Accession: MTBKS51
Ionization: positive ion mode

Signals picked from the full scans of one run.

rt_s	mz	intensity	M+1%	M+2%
982	412.373	5.3e1	-	-
982	692.679	4.8e1	-	-
982	498.390	1.4e2	-	-
982	481.428	1.1e2	-	-
982	603.529	9.8e1	-	-
982	627.510	8.3e1	-	-
982	554.436	7.4e1	-	-
982	647.614	4.2e1	-	-
983	571.457	1.2e2	-	-
983	554.548	1.1e2	-	-
983	555.448	1.1e2	-	-
983	558.475	9.2e1	-	-
983	399.320	8.5e1	-	-
983	964.704	6.9e1	-	-
983	457.341	6.8e1	-	-
983	649.508	5.7e1	-	-
983	381.314	5.1e1	-	-
983	491.407	1.4e2	-	-
983	513.403	1.3e2	-	-
983	656.549	1.1e2	-	-
983	366.307	9.7e1	-	-
983	541.441	9.6e1	-	-
983	714.579	9.3e1	-	-
983	421.343	9.0e1	-	-
983	544.452	8.4e1	-	-
983	660.484	6.3e1	-	-
983	688.514	4.8e1	-	-
984	461.365	1.3e2	-	-
984	643.521	9.5e1	-	-
984	925.635	9.2e1	-	-
984	641.527	9.1e1	-	-
984	411.349	8.5e1	-	-
984	540.439	8.5e1	-	-
984	568.463	7.8e1	-	-
984	471.358	7.6e1	-	-
984	526.533	5.7e1	-	-
984	428.410	5.0e1	-	-
984	512.407	1.4e2	-	-
984	520.460	1.2e2	-	-
984	587.484	1.2e2	-	-
984	422.364	8.5e1	-	-
984	746.554	7.6e1	-	-
984	690.676	5.8e1	-	-
984	697.588	5.7e1	-	-
984	726.631	5.4e1	-	-
984	407.325	5.1e1	-	-
985	493.435	1.4e2	-	-
985	424.359	1.4e2	-	-
985	615.488	1.4e2	-	-
985	447.353	1.3e2	-	-
985	542.422	1.2e2	-	-
985	920.679	1.2e2	67	-
985	450.385	9.3e1	-	-
985	426.384	6.9e1	-	-
985	890.671	6.0e1	-	-
985	420.345	5.2e1	-	-
985	725.601	5.0e1	-	-
985	610.177	4.9e1	-	-
985	535.465	1.4e2	-	-
985	881.611	1.2e2	56	-
985	655.538	8.1e1	-	-
985	539.421	7.3e1	-	-
985	703.557	7.2e1	-	-
985	512.510	6.8e1	-	-
985	926.646	5.8e1	-	-
985	195.120	4.7e1	-	-
985	569.578	4.6e1	-	-
985	413.274	4.0e1	-	-
986	620.589	1.2e2	-	-
986	605.542	1.2e2	-	-
986	366.311	1.1e2	-	-
986	699.595	7.9e1	-	-
986	648.631	7.5e1	-	-
986	396.328	1.4e2	-	-
986	593.525	1.4e2	-	-
986	491.414	1.3e2	-	-
986	510.477	1.1e2	-	-
986	518.448	8.7e1	-	-
986	217.103	6.7e1	-	-
986	434.358	6.6e1	-	-
986	354.286	6.4e1	-	-
986	588.441	5.2e1	-	-
986	149.020	4.8e1	-	-
986	719.532	4.4e1	-	-
987	538.515	1.3e2	-	-
987	566.552	1.2e2	-	-
987	480.418	1.2e2	-	-
987	646.606	9.9e1	-	-
987	450.392	9.4e1	-	-
987	526.523	7.1e1	-	-
987	471.355	7.0e1	-	-
987	747.561	5.4e1	-	-
987	402.287	5.2e1	-	-
987	496.441	1.3e2	-	-
987	837.581	1.3e2	-	-
987	447.358	1.2e2	-	-
987	559.461	1.1e2	-	-
987	575.516	9.9e1	-	-
987	678.667	6.4e1	-	-
987	511.383	5.6e1	-	-
987	760.580	4.9e1	-	-
987	353.283	4.9e1	-	-
988	562.512	1.2e2	-	-
988	473.366	1.1e2	-	-
988	527.418	1.1e2	-	-
988	481.433	1.1e2	-	-
988	494.454	9.8e1	-	-
988	476.397	8.8e1	-	-
988	448.366	7.1e1	-	-
988	457.350	6.6e1	-	-
988	409.343	6.4e1	-	-
988	610.621	6.0e1	-	-
988	853.555	5.8e1	51	-
988	755.624	4.9e1	-	-
988	349.282	4.9e1	-	-
988	322.291	4.0e1	-	-
988	739.589	3.9e1	-	-
988	784.623	3.8e1	-	-
988	493.433	1.3e2	-	-
988	547.461	1.2e2	-	-
988	499.395	1.1e2	52	-
988	452.393	1.0e2	-	-
988	596.592	7.7e1	-	-
988	751.526	6.9e1	-	-
988	809.534	6.8e1	-	-
988	461.263	4.8e1	-	-
988	666.670	4.7e1	-	-
988	398.360	4.4e1	-	-
989	590.533	1.5e2	-	-
989	527.428	1.4e2	-	-
989	608.579	1.3e2	-	-
989	586.480	1.3e2	-	-
989	513.408	1.2e2	-	-
989	610.602	1.1e2	-	-
989	504.431	1.1e2	-	-
989	584.475	1.0e2	-	-
989	569.471	1.0e2	-	-
989	703.539	9.7e1	-	-
989	380.319	9.7e1	-	-
989	790.592	8.5e1	-	-
989	758.599	7.8e1	-	-
989	516.429	7.3e1	-	-
989	662.644	6.7e1	-	-
989	711.584	6.4e1	-	-
989	540.546	6.2e1	-	-
989	336.296	5.5e1	-	-
989	413.373	4.4e1	-	-
989	685.538	1.2e2	-	-
989	746.569	1.2e2	-	-
989	443.326	9.1e1	-	-
989	641.529	8.5e1	-	-
989	367.299	8.3e1	-	-
989	730.457	8.3e1	-	-
989	630.472	7.5e1	-	-
989	403.289	5.2e1	-	-
989	718.706	4.1e1	-	-
989	610.174	3.9e1	153	-
990	556.443	1.4e2	-	-
990	576.524	1.3e2	-	-
990	621.551	1.3e2	-	-
990	686.540	1.0e2	-	-
990	670.566	9.7e1	-	-
990	554.546	9.7e1	-	-
990	425.364	9.1e1	-	-
990	653.538	8.3e1	-	-
990	539.432	7.2e1	-	-
990	449.370	1.3e2	-	-
990	542.418	1.3e2	-	-
990	628.529	1.2e2	-	-
990	567.457	1.1e2	-	-
990	291.248	6.7e1	-	-
990	834.624	6.3e1	-	-
990	759.597	6.3e1	-	-
991	555.452	1.0e2	-	-
991	598.485	8.3e1	-	-
991	624.626	7.9e1	-	-
991	397.332	7.5e1	-	-
991	102.087	6.6e1	-	-
991	676.657	5.7e1	-	-
991	398.355	4.8e1	-	-
991	484.482	4.0e1	-	-
991	542.429	1.4e2	-	-
991	455.383	1.4e2	-	-
991	496.457	1.2e2	-	-
991	634.610	1.1e2	-	-
991	599.503	1.0e2	-	-
991	518.439	1.0e2	-	-
991	540.539	8.0e1	-	-
991	758.585	7.6e1	-	-
991	765.515	6.6e1	-	-
991	533.359	5.6e1	-	-
991	704.536	5.1e1	-	-
991	413.279	4.7e1	-	-
991	420.349	4.3e1	-	-
992	749.528	1.3e2	-	-
992	475.386	1.2e2	-	-
992	451.386	1.2e2	-	-
992	523.478	1.1e2	-	-
992	645.527	1.1e2	-	-
992	604.569	1.1e2	-	-
